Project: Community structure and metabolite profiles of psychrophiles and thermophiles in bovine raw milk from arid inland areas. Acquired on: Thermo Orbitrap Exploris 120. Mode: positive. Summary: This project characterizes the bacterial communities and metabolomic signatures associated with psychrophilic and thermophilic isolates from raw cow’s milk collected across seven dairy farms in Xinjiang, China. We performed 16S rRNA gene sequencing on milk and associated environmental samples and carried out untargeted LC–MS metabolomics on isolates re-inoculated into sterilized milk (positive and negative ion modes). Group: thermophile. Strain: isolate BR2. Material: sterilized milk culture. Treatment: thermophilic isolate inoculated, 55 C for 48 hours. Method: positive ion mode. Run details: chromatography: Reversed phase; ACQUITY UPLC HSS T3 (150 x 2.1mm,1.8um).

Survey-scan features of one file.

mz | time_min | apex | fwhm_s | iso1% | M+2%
416.156 | 5.59 | 5.3e4 | 3 | - | -
172.170 | 5.59 | 1.1e5 | 3 | - | -
316.353 | 5.59 | 1.0e5 | 4 | - | -
315.216 | 5.59 | 7.3e4 | 4 | - | -
317.350 | 5.59 | 5.9e4 | 2 | - | -
267.197 | 5.59 | 5.8e4 | 9 | - | -
120.027 | 5.59 | 4.8e4 | 5 | - | -
297.168 | 5.60 | 4.1e5 | 3 | 19 | -
461.214 | 5.60 | 2.2e5 | 3 | 28 | -
275.186 | 5.60 | 1.6e5 | 3 | - | -
454.112 | 5.60 | 5.4e4 | 3 | - | -
274.093 | 5.60 | 5.3e4 | 10 | - | -
300.290 | 5.60 | 1.6e5 | 6 | - | -
112.520 | 5.60 | 1.0e5 | 9 | - | -
666.491 | 5.60 | 4.9e4 | 2 | - | -
302.270 | 5.61 | 3.8e5 | 3 | 23 | -
364.268 | 5.62 | 5.0e5 | 2 | 24 | -
265.106 | 5.62 | 1.9e5 | 2 | - | -
264.194 | 5.62 | 1.7e5 | 4 | - | -
299.184 | 5.62 | 4.7e4 | 2 | - | -
344.281 | 5.63 | 7.4e4 | 3 | - | -
343.287 | 5.63 | 5.6e4 | 9 | - | -
242.212 | 5.63 | 2.1e5 | 5 | - | -
277.180 | 5.63 | 1.1e5 | 3 | - | -
847.701 | 5.63 | 1.1e5 | 11 | - | -
516.855 | 5.63 | 9.3e4 | 3 | 83 | -
112.520 | 5.63 | 9.3e4 | 4 | - | -
887.566 | 5.63 | 4.7e4 | 8 | - | -
175.955 | 5.63 | 4.7e4 | 11 | - | -
275.201 | 5.64 | 3.1e5 | 3 | - | -
271.189 | 5.64 | 2.8e5 | 3 | - | -
333.205 | 5.64 | 2.5e5 | 3 | 27 | -
116.962 | 5.64 | 2.1e5 | 40 | - | -
144.957 | 5.64 | 1.6e5 | 44 | - | -
108.023 | 5.64 | 1.1e5 | 9 | - | -
311.223 | 5.64 | 9.4e4 | 3 | - | -
249.207 | 5.64 | 9.4e4 | 3 | - | -
143.034 | 5.64 | 5.8e4 | 43 | - | -
700.499 | 5.64 | 5.0e4 | 9 | - | -
343.211 | 5.64 | 1.5e5 | 3 | - | -
186.982 | 5.64 | 1.5e5 | 35 | - | -
286.275 | 5.64 | 1.3e5 | 3 | - | -
156.991 | 5.64 | 1.2e5 | 31 | - | -
382.330 | 5.64 | 1.0e5 | 1 | - | -
907.537 | 5.64 | 7.1e4 | 6 | - | -
334.114 | 5.64 | 6.0e4 | 8 | - | -
103.956 | 5.64 | 5.5e4 | 4 | - | -
814.638 | 5.64 | 4.9e4 | 11 | - | -
100.510 | 5.65 | 4.5e5 | 2 | - | -
185.984 | 5.65 | 4.5e5 | 44 | - | -
119.014 | 5.65 | 2.3e5 | 40 | - | -
113.017 | 5.65 | 2.2e5 | 33 | - | -
114.017 | 5.65 | 1.1e5 | 1 | - | -
262.254 | 5.65 | 9.5e4 | 3 | - | -
282.280 | 5.65 | 8.0e4 | 8 | - | -
201.973 | 5.65 | 6.7e4 | 1 | - | -
639.623 | 5.65 | 6.3e4 | 1 | - | -
117.960 | 5.65 | 6.3e4 | 18 | - | -
725.596 | 5.65 | 5.5e4 | 2 | - | -
139.988 | 5.65 | 2.6e5 | 52 | - | -
131.534 | 5.65 | 2.1e5 | 26 | - | -
330.501 | 5.65 | 9.8e4 | 3 | - | -
298.275 | 5.65 | 8.4e4 | 5 | - | -
276.205 | 5.65 | 6.6e4 | 3 | - | -
334.238 | 5.65 | 5.3e4 | 3 | - | -
551.896 | 5.65 | 5.1e4 | 4 | - | -
309.207 | 5.66 | 8.4e4 | 3 | - | -
523.360 | 5.66 | 7.1e4 | 9 | - | -
854.710 | 5.66 | 6.3e4 | 4 | - | -
158.986 | 5.66 | 6.2e4 | 23 | - | -
184.486 | 5.66 | 6.2e4 | 7 | - | -
571.932 | 5.66 | 5.9e4 | 5 | - | -
204.967 | 5.66 | 5.1e4 | 12 | - | -
761.590 | 5.66 | 4.7e4 | 6 | - | -
228.269 | 5.66 | 1.3e5 | 4 | - | -
291.196 | 5.66 | 9.5e4 | 3 | - | -
331.189 | 5.66 | 7.3e4 | 4 | - | -
292.104 | 5.66 | 5.1e4 | 20 | - | -
110.519 | 5.66 | 4.8e4 | 3 | - | -
313.238 | 5.67 | 1.2e5 | 4 | - | -
453.169 | 5.67 | 1.2e5 | 2 | - | -
432.240 | 5.67 | 1.1e5 | 2 | - | -
208.016 | 5.67 | 9.9e4 | 40 | - | -
392.289 | 5.67 | 6.8e4 | 50 | - | -
393.620 | 5.67 | 6.1e4 | 6 | - | -
141.994 | 5.67 | 5.8e4 | 10 | - | -
848.102 | 5.67 | 5.5e4 | 3 | - | -
460.271 | 5.68 | 3.7e5 | 2 | 31 | -
276.194 | 5.68 | 1.2e5 | 2 | - | -
254.212 | 5.68 | 1.0e5 | 2 | - | -
162.968 | 5.68 | 8.3e4 | 29 | - | -
184.002 | 5.68 | 6.5e4 | 34 | - | -
100.513 | 5.68 | 9.4e4 | 2 | - | -
413.379 | 5.68 | 5.3e4 | 1 | - | -
263.163 | 5.68 | 5.2e4 | 2 | - | -
165.991 | 5.69 | 8.4e4 | 48 | - | -
847.901 | 5.69 | 7.8e4 | 6 | - | -
201.197 | 5.69 | 6.4e4 | 2 | - | -
237.186 | 5.69 | 5.6e4 | 2 | - | -
277.217 | 5.69 | 2.0e5 | 6 | - | -
